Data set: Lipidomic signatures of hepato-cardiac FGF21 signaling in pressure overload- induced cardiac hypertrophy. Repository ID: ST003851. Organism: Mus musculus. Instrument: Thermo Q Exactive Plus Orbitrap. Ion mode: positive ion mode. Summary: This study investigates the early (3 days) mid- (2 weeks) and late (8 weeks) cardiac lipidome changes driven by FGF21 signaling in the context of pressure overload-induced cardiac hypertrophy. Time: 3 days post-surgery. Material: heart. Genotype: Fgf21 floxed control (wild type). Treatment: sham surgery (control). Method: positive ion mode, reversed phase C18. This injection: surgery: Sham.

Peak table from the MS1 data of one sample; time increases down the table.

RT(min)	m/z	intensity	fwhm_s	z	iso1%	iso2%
6.88	781.8494	2.6e5	9	-	-	-
6.89	804.5499	1.2e6	12	1	61	-
6.89	1487.0262	2.6e5	5	-	-	-
6.89	761.5889	2.3e5	7	-	-	-
6.89	819.5706	1.8e5	25	-	-	-
6.89	419.3146	1.5e5	88	-	-	-
6.89	744.5801	1.4e5	7	-	-	-
6.91	551.5027	2.7e5	7	-	-	-
6.91	658.5401	2.4e5	64	-	-	-
6.91	800.5769	2.2e5	5	-	-	-
6.91	850.5583	1.9e5	9	-	-	-
6.91	195.1223	1.8e5	22	-	-	-
6.91	198.9800	1.1e5	7	-	-	-
6.91	196.5219	1.1e5	4	-	-	-
6.92	760.5282	1.1e6	9	1	42	-
6.92	198.8536	3.2e5	10	-	-	-
6.92	604.7621	2.0e5	7	-	-	-
6.92	828.5492	1.8e5	5	-	-	-
6.92	383.3662	1.6e5	5	-	-	-
6.92	440.3571	1.5e5	6	-	-	-
6.92	199.1043	8.0e4	4	-	-	-
6.94	768.5918	9.2e5	12	1	55	16
6.94	344.2269	2.0e5	12	-	-	-
6.94	198.9758	1.9e5	6	-	-	-
6.94	202.2706	1.8e5	7	-	-	-
6.94	837.5713	1.8e5	8	-	-	-
6.94	198.8513	1.8e5	8	-	-	-
6.94	830.5461	1.5e5	7	-	-	-
6.94	198.9819	1.3e5	5	-	-	-
6.94	167.1175	1.0e5	15	-	-	-
6.95	536.5030	2.5e5	7	-	-	-
6.95	391.2831	2.0e5	37	-	-	-
6.95	150.1274	2.0e5	79	-	-	-
6.95	282.2783	8.6e4	4	-	-	-
6.98	863.5639	1.7e6	8	1	70	15
6.98	880.5676	5.4e5	8	-	-	-
6.98	164.1430	3.8e5	14	-	-	-
6.98	863.5428	2.7e5	8	-	-	-
6.98	228.2316	1.6e5	34	-	-	-
6.98	196.6340	1.3e5	5	-	-	-
6.98	196.6324	1.2e5	8	-	-	-
6.98	274.1640	1.1e5	10	-	-	-
6.98	170.0960	8.6e4	19	-	-	-
6.98	424.3623	8.3e4	8	-	-	-
6.99	774.5427	1.6e6	8	1	56	-
6.99	877.6397	1.1e6	10	1	55	-
6.99	866.6365	9.6e5	8	1	56	-
6.99	891.6581	8.4e5	8	1	65	-
6.99	812.5158	8.0e5	9	1	77	-
6.99	619.4384	4.6e5	10	3	133	-
6.99	649.4785	4.6e5	5	-	-	-
6.99	567.9098	2.7e5	18	-	-	-
6.99	199.8707	2.6e5	8	-	-	-
6.99	717.5902	2.6e5	11	-	-	-
6.99	465.0810	2.4e5	13	-	-	-
6.99	877.6207	1.8e5	6	-	-	-
6.99	199.9936	1.8e5	5	-	-	-
6.99	199.8683	1.6e5	6	-	-	-
6.99	389.3960	1.3e5	8	-	-	-
6.99	202.2681	1.2e5	7	-	-	-
6.99	1488.1498	1.1e5	7	-	-	-
6.99	152.0702	9.6e4	11	-	-	-
7.02	167.1539	1.2e6	14	-	-	-
7.02	736.5848	7.0e5	7	1	43	-
7.02	700.5708	4.8e5	8	-	-	-
7.02	313.2728	2.9e5	16	-	-	-
7.02	650.4935	2.8e5	10	-	-	-
7.02	804.5865	2.8e5	13	-	-	-
7.02	837.6152	2.6e5	8	-	-	-
7.02	754.5727	2.3e5	16	-	-	-
7.02	464.8296	2.1e5	12	-	-	-
7.02	438.3781	1.9e5	13	-	-	-
7.02	179.1063	1.1e5	22	-	-	-
7.02	242.2835	1.1e5	7	-	-	-
7.05	169.1696	7.8e5	11	-	-	-
7.05	659.4913	4.9e5	11	1	30	-
7.05	848.6262	4.0e5	18	-	-	-
7.05	339.2885	2.7e5	14	-	-	-
7.05	175.1226	1.2e5	10	-	-	-
7.07	649.4905	3.3e5	12	-	-	-
7.07	1464.1513	2.5e5	9	-	-	-
7.07	195.7436	1.3e5	8	-	-	-
7.09	439.9958	3.3e5	7	-	-	-
7.09	757.8772	2.2e5	8	-	-	-
7.11	445.3666	4.9e5	10	1	29	-
7.11	659.9934	3.1e5	14	2	55	-
7.11	929.1529	2.4e5	16	-	-	-
7.11	193.7011	2.3e5	4	-	-	-
7.11	780.5878	2.2e5	11	-	-	-
7.11	193.6984	1.4e5	13	-	-	-
7.11	659.5440	1.4e5	16	-	-	-
7.11	1491.1133	1.1e5	10	-	-	-
7.12	193.5794	4.6e5	5	-	-	-
7.12	680.5248	4.4e5	8	1	55	-
7.12	193.5770	2.7e5	6	-	-	-
7.12	771.5891	2.5e5	6	-	-	-
7.12	189.7635	1.9e5	8	-	-	-
7.12	226.1197	1.7e5	11	-	-	-
7.12	193.7085	1.6e5	8	-	-	-
7.12	169.0855	1.5e5	25	-	-	-
